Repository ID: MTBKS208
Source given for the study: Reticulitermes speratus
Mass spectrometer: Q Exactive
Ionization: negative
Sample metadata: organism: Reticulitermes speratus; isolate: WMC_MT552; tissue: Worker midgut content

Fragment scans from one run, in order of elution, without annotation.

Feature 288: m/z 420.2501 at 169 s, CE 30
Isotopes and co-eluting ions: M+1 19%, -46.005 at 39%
| m/z | intensità |
| :-: | :-: |
| 374.244 | 100 |
| 146.937 | 36 |
| 375.249 | 14 |
| 102.947 | 14 |
| 190.927 | 10 |
| 280.868 | 7 |
| 174.955 | 7 |
| 218.868 | 6 |
| 374.197 | 5 |
| 352.853 | 5 |
| 262.858 | 4 |
| 103.919 | 4 |
| 174.877 | 4 |
| 118.942 | 4 |
| 146.959 | 3 |
| 99.924 | 3 |
| 212.879 | 3 |
| 206.972 | 3 |

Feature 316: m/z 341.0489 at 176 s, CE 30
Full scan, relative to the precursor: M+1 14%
| m/z | intensità |
| :-: | :-: |
| 295.043 | 100 |
| 313.053 | 87 |
| 267.048 | 53 |
| 251.054 | 49 |
| 146.937 | 44 |
| 223.058 | 33 |
| 204.992 | 24 |
| 102.947 | 19 |
| 210.949 | 18 |
| 239.053 | 15 |
| 207.063 | 14 |
| 224.861 | 13 |
| 249.066 | 12 |
| 161.003 | 12 |
| 103.919 | 12 |
| 296.045 | 11 |
| 90.932 | 10 |
| 145.941 | 10 |

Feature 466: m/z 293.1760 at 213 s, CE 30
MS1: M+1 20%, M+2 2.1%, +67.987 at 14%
| m/z | intensità |
| :-: | :-: |
| 221.154 | 100 |
| 236.105 | 94 |
| 220.146 | 45 |
| 293.176 | 12 |
| 222.157 | 10 |
| 237.109 | 10 |
| 71.012 | 5 |
| 235.134 | 4 |
| 192.114 | 3 |
| 207.138 | 3 |
| 218.095 | 3 |
| 178.977 | 2 |
| 236.080 | 2 |
| 151.075 | 2 |
| 127.075 | 2 |
| 134.986 | 1 |
| 149.024 | 1 |

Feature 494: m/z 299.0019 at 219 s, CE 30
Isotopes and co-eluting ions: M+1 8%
| m/z | intensità |
| :-: | :-: |
| 252.996 | 100 |
| 271.007 | 79 |
| 209.006 | 74 |
| 187.941 | 62 |
| 225.001 | 62 |
| 183.913 | 57 |
| 115.919 | 46 |
| 181.011 | 43 |
| 231.931 | 30 |
| 99.924 | 28 |
| 181.896 | 26 |
| 197.006 | 21 |
| 241.876 | 14 |
| 144.922 | 14 |
| 208.966 | 13 |
| 252.956 | 13 |
| 116.927 | 13 |
| 210.949 | 12 |

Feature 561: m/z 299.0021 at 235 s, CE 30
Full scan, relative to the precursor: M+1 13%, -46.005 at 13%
| m/z | intensità |
| :-: | :-: |
| 252.996 | 100 |
| 271.007 | 81 |
| 187.940 | 62 |
| 225.000 | 57 |
| 209.006 | 48 |
| 183.912 | 46 |
| 181.011 | 41 |
| 115.919 | 34 |
| 197.005 | 26 |
| 231.931 | 25 |
| 165.015 | 20 |
| 181.897 | 20 |
| 241.875 | 18 |
| 99.924 | 17 |
| 178.977 | 15 |
| 143.951 | 14 |
| 252.958 | 13 |
| 253.959 | 13 |

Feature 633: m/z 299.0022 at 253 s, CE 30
| m/z | intensità |
| :-: | :-: |
| 252.997 | 100 |
| 271.006 | 60 |
| 225.000 | 56 |
| 187.940 | 52 |
| 209.006 | 45 |
| 183.912 | 32 |
| 181.011 | 30 |
| 99.924 | 27 |
| 181.896 | 27 |
| 115.919 | 25 |
| 197.005 | 18 |
| 143.951 | 15 |
| 231.931 | 15 |
| 270.929 | 13 |
| 150.981 | 11 |
| 252.957 | 11 |
| 103.918 | 9 |
| 186.933 | 9 |

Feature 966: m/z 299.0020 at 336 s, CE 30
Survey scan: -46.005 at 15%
| m/z | intensità |
| :-: | :-: |
| 252.996 | 100 |
| 271.007 | 67 |
| 225.001 | 62 |
| 187.941 | 42 |
| 183.912 | 36 |
| 209.006 | 36 |
| 181.011 | 30 |
| 99.924 | 22 |
| 181.896 | 20 |
| 144.922 | 18 |
| 252.959 | 16 |
| 197.006 | 16 |
| 115.919 | 13 |
| 209.970 | 12 |
| 231.932 | 11 |
| 166.910 | 11 |
| 103.918 | 11 |
| 210.948 | 10 |

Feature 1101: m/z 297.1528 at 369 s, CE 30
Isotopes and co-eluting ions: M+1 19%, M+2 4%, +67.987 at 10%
| m/z | intensità |
| :-: | :-: |
| 297.152 | 100 |
| 183.011 | 10 |
| 182.953 | 9 |
| 183.138 | 4 |
| 228.959 | 4 |
| 210.949 | 4 |
| 144.990 | 3 |
| 94.993 | 2 |
| 103.919 | 2 |
| 229.998 | 2 |
| 212.927 | 2 |
| 150.981 | 2 |
| 150.927 | 2 |
| 181.898 | 1 |
| 62.931 | 1 |
| 74.075 | 1 |

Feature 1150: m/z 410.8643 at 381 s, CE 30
| m/z | intensità |
| :-: | :-: |
| 3936.762 | 100 |
| 2883.745 | 88 |
| 1211.292 | 71 |
| 954.557 | 71 |
| 683.580 | 67 |
| 437.128 | 62 |
| 549.395 | 59 |
| 491.209 | 56 |

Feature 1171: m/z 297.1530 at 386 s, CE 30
| m/z | intensità |
| :-: | :-: |
| 297.153 | 100 |
| 182.954 | 25 |
| 94.993 | 16 |
| 183.138 | 13 |
| 210.949 | 11 |
| 183.011 | 10 |
| 77.964 | 8 |
| 228.960 | 8 |
| 144.990 | 7 |
| 185.962 | 7 |
| 190.923 | 6 |
| 196.934 | 6 |
| 222.912 | 6 |
| 206.918 | 6 |
| 178.922 | 6 |
| 105.869 | 5 |
| 141.830 | 4 |

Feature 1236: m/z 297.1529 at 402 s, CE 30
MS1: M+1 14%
| m/z | intensità |
| :-: | :-: |
| 297.152 | 100 |
| 182.954 | 10 |
| 183.138 | 9 |
| 144.990 | 7 |
| 94.994 | 7 |
| 228.960 | 7 |
| 206.918 | 5 |
| 106.992 | 5 |
| 268.918 | 5 |
| 213.843 | 5 |
| 190.922 | 4 |
| 150.927 | 4 |
| 234.912 | 4 |
| 222.914 | 4 |
| 183.011 | 4 |
| 156.948 | 4 |
| 123.882 | 4 |
| 270.930 | 4 |

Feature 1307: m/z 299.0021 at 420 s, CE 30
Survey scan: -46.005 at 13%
| m/z | intensità |
| :-: | :-: |
| 252.996 | 100 |
| 225.001 | 80 |
| 271.007 | 78 |
| 209.006 | 64 |
| 183.913 | 49 |
| 187.940 | 46 |
| 181.010 | 38 |
| 181.897 | 27 |
| 99.924 | 22 |
| 197.006 | 21 |
| 115.918 | 19 |
| 231.932 | 16 |
| 252.956 | 15 |
| 209.970 | 14 |
| 165.016 | 14 |
| 270.927 | 13 |
| 178.977 | 11 |
| 207.954 | 11 |
